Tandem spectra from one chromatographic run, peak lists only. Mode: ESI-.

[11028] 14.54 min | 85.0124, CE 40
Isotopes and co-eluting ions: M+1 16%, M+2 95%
[
(56.333) 80.9
(68.617) 85.7
(70.873) 82.7
(79.993) 100.0
]

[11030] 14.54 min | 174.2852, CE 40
[
(78.959) 42.9
(156.946) 100.0
]

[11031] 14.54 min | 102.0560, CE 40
[
(54.126) 81.3
(58.014) 82.3
(60.822) 79.9
(64.880) 100.0
(75.301) 90.0
(78.907) 95.3
(94.397) 90.9
]

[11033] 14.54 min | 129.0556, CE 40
[
(51.745) 100.0
(65.933) 93.4
(74.953) 86.7
(89.823) 95.9
]

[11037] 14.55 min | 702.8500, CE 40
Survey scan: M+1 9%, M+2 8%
[
(78.959) 13.2
(156.945) 51.7
(174.957) 100.0
(209.894) 9.8
(259.198) 11.0
(350.924) 50.1
]

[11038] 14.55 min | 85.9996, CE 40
[
(58.076) 9.9
(58.079) 8.7
(86.000) 100.0
]

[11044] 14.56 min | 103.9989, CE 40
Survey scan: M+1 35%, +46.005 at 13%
[
(69.728) 91.6
(82.694) 100.0
]

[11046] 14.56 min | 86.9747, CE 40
[
(78.959) 100.0
]

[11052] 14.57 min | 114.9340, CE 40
[
(55.993) 3.2
(97.931) 26.5
(114.934) 100.0
]

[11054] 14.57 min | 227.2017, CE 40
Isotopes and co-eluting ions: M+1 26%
[
(55.065) 5.5
(78.959) 85.7
(178.885) 18.8
(196.895) 35.7
(227.202) 100.0
]

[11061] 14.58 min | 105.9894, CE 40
[
(50.173) 10.6
(59.180) 12.4
(59.996) 100.0
(78.959) 18.5
(89.953) 11.9
(101.201) 13.4
]

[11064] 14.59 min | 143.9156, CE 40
[
(60.077) 86.3
(68.928) 99.4
(99.925) 100.0
]

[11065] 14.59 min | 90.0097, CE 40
[
(56.880) 3.4
(63.465) 3.7
(68.687) 4.0
(76.561) 4.1
(83.927) 3.7
(90.010) 100.0
]

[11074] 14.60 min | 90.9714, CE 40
[
(59.967) 6.7
(74.991) 100.0
(90.971) 2.6
]

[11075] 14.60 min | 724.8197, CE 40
[
(78.959) 11.7
(156.946) 49.0
(174.957) 75.0
(216.230) 10.5
(276.891) 11.6
(323.871) 9.3
(336.868) 28.7
(354.878) 14.3
(372.892) 100.0
(548.852) 14.5
]

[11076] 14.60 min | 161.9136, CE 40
[
(109.865) 3.1
(115.921) 100.0
(129.848) 3.2
(161.913) 17.2
]

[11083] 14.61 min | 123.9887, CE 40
[
(74.223) 87.9
(78.959) 100.0
(80.770) 79.8
(102.329) 84.8
]

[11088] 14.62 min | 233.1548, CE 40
[
(78.959) 27.9
(233.155) 100.0
]

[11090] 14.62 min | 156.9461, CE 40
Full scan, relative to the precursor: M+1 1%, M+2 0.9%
[
(78.959) 100.0
(156.946) 82.0
]

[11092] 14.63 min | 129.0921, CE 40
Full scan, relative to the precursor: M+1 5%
[
(82.288) 27.9
(129.092) 100.0
]

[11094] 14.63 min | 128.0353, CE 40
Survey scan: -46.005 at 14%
[
(50.453) 31.0
(55.360) 31.1
(66.814) 29.0
(128.035) 100.0
]

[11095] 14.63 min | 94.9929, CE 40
[
(76.970) 100.0
(78.959) 13.9
(94.991) 6.6
]

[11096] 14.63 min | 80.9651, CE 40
[
(62.964) 3.2
(78.959) 42.3
(80.965) 100.0
]

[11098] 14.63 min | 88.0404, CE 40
[
(62.284) 32.9
(78.959) 97.2
(80.963) 61.8
(81.554) 34.1
(83.228) 34.7
(88.041) 100.0
]

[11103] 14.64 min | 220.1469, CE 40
[
(55.044) 1.6
(55.047) 1.8
(148.053) 6.0
(205.123) 30.7
(220.147) 100.0
]

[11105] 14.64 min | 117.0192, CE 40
[
(99.926) 100.0
]

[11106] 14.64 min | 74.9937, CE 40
[
(59.967) 53.3
(60.649) 4.6
(65.304) 4.2
(70.997) 4.1
(74.990) 37.5
(74.993) 100.0
]

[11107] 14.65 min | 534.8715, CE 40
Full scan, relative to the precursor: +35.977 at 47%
[
(85.911) 35.9
(200.954) 46.8
(304.240) 66.1
(304.274) 63.7
(358.906) 100.0
(472.526) 38.6
(480.376) 41.7
]

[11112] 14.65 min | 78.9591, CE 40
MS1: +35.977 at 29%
[
(78.919) 1.4
(78.959) 100.0
]

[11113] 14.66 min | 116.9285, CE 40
[
(64.930) 4.0
(100.926) 100.0
]

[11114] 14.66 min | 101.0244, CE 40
[
(73.029) 100.0
(101.024) 81.3
]

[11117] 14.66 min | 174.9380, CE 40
[
(78.959) 42.2
(156.946) 100.0
]

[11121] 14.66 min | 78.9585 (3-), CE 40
[
(78.919) 1.2
(78.959) 100.0
]

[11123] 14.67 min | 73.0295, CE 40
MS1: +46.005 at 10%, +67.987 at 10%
[
(58.103) 3.1
(59.873) 3.0
(62.315) 3.2
(73.029) 100.0
]

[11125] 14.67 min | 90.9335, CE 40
[
(59.967) 6.5
(74.991) 100.0
(75.962) 2.5
(90.933) 33.8
]

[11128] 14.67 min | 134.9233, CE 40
[
(90.934) 100.0
(130.916) 54.4
]

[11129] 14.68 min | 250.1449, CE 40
[
(53.906) 3.0
(78.959) 33.2
(178.051) 6.6
(179.058) 3.8
(216.851) 20.3
(217.849) 7.7
(231.875) 27.8
(232.872) 10.5
(250.145) 100.0
]

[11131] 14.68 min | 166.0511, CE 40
[
(68.996) 2.5
(79.957) 56.4
(80.965) 2.5
(121.030) 1.1
(136.053) 2.6
(150.010) 2.1
(166.054) 100.0
]

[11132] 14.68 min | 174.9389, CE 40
[
(78.959) 43.8
(156.946) 100.0
]

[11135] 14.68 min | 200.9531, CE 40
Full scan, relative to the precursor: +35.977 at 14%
[
(78.959) 20.9
(156.946) 100.0
(200.953) 95.5
]

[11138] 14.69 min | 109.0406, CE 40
[
(51.400) 63.3
(53.827) 67.5
(86.865) 74.2
(88.688) 62.7
(90.923) 100.0
(109.041) 99.1
]

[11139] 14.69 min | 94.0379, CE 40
[
(66.043) 5.1
(76.970) 13.1
(94.038) 100.0
]

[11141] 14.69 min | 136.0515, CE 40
[
(70.969) 89.2
(74.907) 100.0
(88.725) 83.0
(91.931) 83.8
(94.723) 84.8
(116.288) 89.8
]

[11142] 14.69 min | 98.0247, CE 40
[
(50.781) 14.9
(59.124) 14.4
(62.359) 14.4
(93.972) 14.7
(98.025) 100.0
]

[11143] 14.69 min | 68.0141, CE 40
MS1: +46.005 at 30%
[
(61.492) 74.9
(68.014) 100.0
]

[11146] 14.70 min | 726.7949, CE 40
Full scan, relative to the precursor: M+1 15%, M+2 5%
[
(78.959) 4.8
(156.947) 8.1
(237.730) 3.1
(276.891) 8.0
(278.868) 18.0
(338.860) 9.4
(356.857) 42.4
(374.868) 100.0
(550.831) 20.2
]

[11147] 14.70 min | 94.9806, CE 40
[
(61.654) 4.4
(72.828) 4.6
(77.970) 100.0
]

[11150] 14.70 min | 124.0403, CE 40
[
(51.691) 40.2
(70.956) 35.4
(71.217) 37.5
(78.959) 55.2
(124.040) 100.0
]

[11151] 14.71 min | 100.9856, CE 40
[
(56.996) 100.0
(73.030) 91.3
]

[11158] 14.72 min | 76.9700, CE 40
[
(59.967) 2.6
(59.985) 1.8
(76.970) 100.0
]

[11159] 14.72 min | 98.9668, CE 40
[
(61.950) 100.0
(63.216) 99.8
]

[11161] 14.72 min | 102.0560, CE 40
[
(97.109) 68.8
(99.911) 63.9
(102.056) 100.0
]

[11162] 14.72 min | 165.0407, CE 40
[
(74.991) 11.3
(91.022) 5.5
(104.869) 5.7
(121.029) 46.6
(136.053) 5.4
(149.009) 100.0
(165.041) 24.1
]

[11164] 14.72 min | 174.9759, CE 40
[
(78.959) 44.3
(156.946) 100.0
]

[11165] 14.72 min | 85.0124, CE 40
[
(69.890) 100.0
]

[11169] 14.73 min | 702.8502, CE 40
[
(68.967) 11.2
(78.959) 16.5
(156.946) 63.2
(174.957) 100.0
(291.906) 11.4
(308.366) 11.7
(322.823) 12.0
(337.997) 11.6
(350.922) 47.5
(589.870) 11.7
]

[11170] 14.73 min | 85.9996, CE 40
[
(52.001) 7.7
(53.072) 6.9
(53.929) 7.2
(70.896) 7.2
(76.999) 6.7
(78.959) 8.7
(79.912) 7.3
(81.026) 7.2
(86.000) 100.0
]

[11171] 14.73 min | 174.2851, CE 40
[
(78.959) 40.9
(156.946) 100.0
]

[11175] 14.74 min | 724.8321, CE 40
[
(78.959) 13.1
(93.942) 10.6
(156.947) 81.7
(174.957) 100.0
(276.891) 19.3
(336.870) 34.4
(354.880) 34.3
(372.892) 92.4
(548.862) 14.2
(554.591) 12.8
]

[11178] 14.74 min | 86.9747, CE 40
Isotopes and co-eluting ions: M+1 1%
[
(78.959) 100.0
]

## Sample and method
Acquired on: Thermo Q Exactive HF-X Orbitrap
Method: negative ion data-dependent MS/MS
Run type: pooled QC
This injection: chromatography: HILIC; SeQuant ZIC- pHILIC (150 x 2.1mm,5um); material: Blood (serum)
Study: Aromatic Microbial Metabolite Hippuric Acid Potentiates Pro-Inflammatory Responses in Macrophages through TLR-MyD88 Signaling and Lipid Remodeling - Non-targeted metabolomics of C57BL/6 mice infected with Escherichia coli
